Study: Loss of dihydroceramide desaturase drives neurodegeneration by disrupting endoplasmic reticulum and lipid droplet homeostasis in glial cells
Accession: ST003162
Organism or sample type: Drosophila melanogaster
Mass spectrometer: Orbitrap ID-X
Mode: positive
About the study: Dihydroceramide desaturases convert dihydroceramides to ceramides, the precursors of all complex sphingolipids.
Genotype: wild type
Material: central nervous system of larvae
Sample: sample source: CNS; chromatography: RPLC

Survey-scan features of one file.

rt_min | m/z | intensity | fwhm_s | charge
25.18 | 634.453 | 2.9e5 | 2 | 1
25.18 | 820.500 | 2.8e5 | 2 | 1
25.18 | 1068.646 | 2.8e5 | 2 | 1
25.18 | 612.374 | 2.8e5 | 2 | 1
25.18 | 652.672 | 2.7e5 | 2 | 1
25.18 | 438.379 | 2.7e5 | 2 | 1
25.18 | 304.300 | 2.7e5 | 2 | 1
25.18 | 964.584 | 2.5e5 | 2 | 1
25.18 | 624.640 | 2.5e5 | 2 | 1
25.18 | 628.500 | 2.5e5 | 2 | 1
25.18 | 1040.630 | 2.5e5 | 2 | 1
25.18 | 537.535 | 2.5e5 | 2 | 1
25.18 | 644.495 | 2.4e5 | 2 | 1
25.18 | 702.536 | 2.4e5 | 2 | 1
25.18 | 543.342 | 2.2e5 | 2 | 1
25.18 | 776.473 | 2.2e5 | 2 | 1
25.18 | 942.636 | 2.1e5 | 2 | 1
25.18 | 1012.699 | 2.1e5 | 2 | 1
25.18 | 452.395 | 2.0e5 | 2 | 1
25.18 | 590.426 | 1.9e5 | 2 | 1
25.18 | 688.521 | 1.9e5 | 2 | 1
25.18 | 1084.657 | 1.8e5 | 2 | 1
25.18 | 672.526 | 1.8e5 | 2 | 1
25.18 | 1112.673 | 1.8e5 | 2 | 1
25.18 | 568.348 | 1.7e5 | 2 | 1
25.18 | 1008.610 | 1.7e5 | 2 | 1
25.18 | 476.307 | 1.7e5 | 2 | 1
25.18 | 732.447 | 1.6e5 | 2 | 1
25.18 | 736.543 | 1.6e5 | 2 | 1
25.18 | 628.385 | 1.6e5 | 2 | 1
25.18 | 432.280 | 1.6e5 | 2 | 1
25.18 | 986.662 | 1.6e5 | 2 | 1
25.18 | 746.563 | 1.6e5 | 2 | -
25.18 | 904.693 | 1.5e5 | 2 | 1
25.18 | 520.333 | 1.5e5 | 2 | -
25.18 | 564.359 | 1.5e5 | 2 | -
25.18 | 485.290 | 1.5e5 | 2 | 1
25.18 | 860.667 | 1.4e5 | 2 | 1
25.18 | 816.641 | 1.4e5 | 2 | 1
25.18 | 694.719 | 1.4e5 | 2 | 1
25.18 | 992.745 | 1.4e5 | 2 | 1
25.18 | 546.400 | 1.3e5 | 2 | 1
25.18 | 680.703 | 1.3e5 | 2 | 1
25.18 | 1056.725 | 1.3e5 | 2 | -
25.18 | 707.492 | 1.3e5 | 2 | -
25.18 | 1128.683 | 1.3e5 | 2 | 1
25.18 | 772.615 | 1.3e5 | 2 | 1
25.18 | 948.719 | 1.3e5 | 2 | 1
25.18 | 716.552 | 1.3e5 | 2 | -
25.18 | 360.363 | 1.2e5 | 2 | -
25.18 | 732.547 | 1.2e5 | 2 | -
25.18 | 1036.772 | 1.2e5 | 2 | 1
25.18 | 608.385 | 1.2e5 | 2 | -
25.18 | 593.598 | 1.2e5 | 2 | -
25.18 | 1156.699 | 1.2e5 | 2 | 1
25.18 | 676.678 | 1.1e5 | 3 | -
25.18 | 512.504 | 1.1e5 | 2 | 1
25.18 | 1052.636 | 1.1e5 | 2 | 1
25.18 | 473.265 | 1.1e5 | 2 | 1
25.18 | 728.588 | 1.1e5 | 2 | -
25.18 | 1030.688 | 1.1e5 | 2 | 1
25.18 | 890.890 | 1.0e5 | 2 | -
25.18 | 559.393 | 9.9e4 | 2 | 2
25.18 | 584.358 | 9.8e4 | 2 | -
25.18 | 537.380 | 9.7e4 | 2 | -
25.18 | 524.322 | 9.7e4 | 2 | -
25.18 | 652.412 | 9.5e4 | 2 | -
25.18 | 1080.798 | 9.5e4 | 2 | -
25.18 | 688.421 | 9.5e4 | 2 | 1
25.18 | 581.406 | 9.3e4 | 2 | 2
25.18 | 1100.751 | 9.0e4 | 2 | -
25.18 | 565.353 | 8.9e4 | 2 | 2
25.18 | 540.535 | 8.8e4 | 2 | 1
25.18 | 587.367 | 8.8e4 | 2 | 2
25.18 | 1172.708 | 8.4e4 | 2 | 1
25.18 | 493.353 | 8.2e4 | 2 | 2
25.18 | 760.579 | 7.9e4 | 2 | -
25.18 | 696.438 | 7.8e4 | 2 | -
25.18 | 788.610 | 7.7e4 | 2 | -
25.18 | 1096.662 | 7.7e4 | 3 | -
25.18 | 1144.777 | 7.6e4 | 3 | -
25.18 | 876.662 | 7.5e4 | 2 | -
25.18 | 832.636 | 7.4e4 | 3 | -
25.18 | 637.469 | 7.4e4 | 2 | 2
25.18 | 1200.725 | 7.4e4 | 2 | -
25.18 | 684.562 | 7.4e4 | 2 | -
25.18 | 1124.824 | 7.3e4 | 2 | -
25.18 | 1074.715 | 7.3e4 | 2 | -
25.18 | 609.380 | 7.3e4 | 2 | 2
25.18 | 522.597 | 7.2e4 | 2 | -
25.18 | 502.374 | 7.1e4 | 2 | -
25.18 | 964.714 | 7.0e4 | 2 | -
25.18 | 416.215 | 6.9e4 | 2 | -
25.18 | 703.508 | 6.8e4 | 2 | -
25.18 | 640.536 | 6.7e4 | 2 | -
25.18 | 920.688 | 6.7e4 | 2 | -
25.18 | 603.419 | 6.7e4 | 2 | 2
25.18 | 615.455 | 6.6e4 | 2 | 2
25.18 | 1168.851 | 6.5e4 | 2 | -
25.18 | 576.418 | 6.5e4 | 2 | -
25.18 | 776.573 | 6.3e4 | 3 | -
25.18 | 631.393 | 6.3e4 | 2 | 2
25.18 | 1216.735 | 6.3e4 | 2 | -
25.18 | 625.432 | 6.2e4 | 2 | -
25.18 | 725.521 | 6.1e4 | 2 | -
25.18 | 543.842 | 6.0e4 | 2 | -
25.18 | 593.442 | 5.9e4 | 2 | 2
25.18 | 529.328 | 5.8e4 | 2 | -
25.18 | 571.429 | 5.7e4 | 2 | 2
25.18 | 638.609 | 5.7e4 | 3 | -
25.18 | 659.482 | 5.6e4 | 2 | 2
25.18 | 644.395 | 5.5e4 | 2 | -
25.18 | 568.566 | 5.5e4 | 2 | -
25.18 | 515.868 | 5.5e4 | 2 | -
25.18 | 557.348 | 5.4e4 | 2 | -
25.18 | 535.335 | 5.3e4 | 2 | 2
25.18 | 371.228 | 5.3e4 | 2 | -
25.18 | 1008.741 | 5.1e4 | 4 | -
25.18 | 681.996 | 5.1e4 | 2 | -
25.18 | 617.385 | 5.1e4 | 2 | 2
25.18 | 647.445 | 4.9e4 | 2 | -
25.18 | 554.463 | 4.8e4 | 2 | -
25.18 | 595.372 | 4.7e4 | 2 | 2
25.18 | 586.411 | 4.7e4 | 2 | -
25.18 | 661.411 | 4.7e4 | 3 | -
25.18 | 549.416 | 4.6e4 | 2 | -
25.18 | 772.469 | 4.6e4 | 3 | -
25.18 | 740.464 | 4.6e4 | 2 | -
25.18 | 601.374 | 4.5e4 | 2 | -
25.18 | 728.443 | 4.5e4 | 3 | -
25.18 | 639.398 | 4.5e4 | 2 | -
25.18 | 368.425 | 4.4e4 | 2 | -
25.18 | 653.406 | 4.4e4 | 3 | 2
25.18 | 598.489 | 4.3e4 | 2 | -
25.18 | 540.332 | 4.3e4 | 3 | -
25.18 | 610.625 | 4.3e4 | 2 | -
25.18 | 642.515 | 4.3e4 | 2 | -
25.18 | 552.484 | 4.2e4 | 3 | -
25.18 | 459.249 | 4.2e4 | 2 | -
25.18 | 692.707 | 4.0e4 | 2 | -
25.18 | 491.309 | 4.0e4 | 4 | -
25.18 | 415.254 | 4.0e4 | 2 | -
25.18 | 480.296 | 4.0e4 | 2 | -
25.18 | 469.296 | 3.9e4 | 2 | -
25.18 | 669.458 | 3.9e4 | 2 | -
25.18 | 645.466 | 3.8e4 | 3 | -
25.49 | 225.209 | 8.8e4 | 20 | -
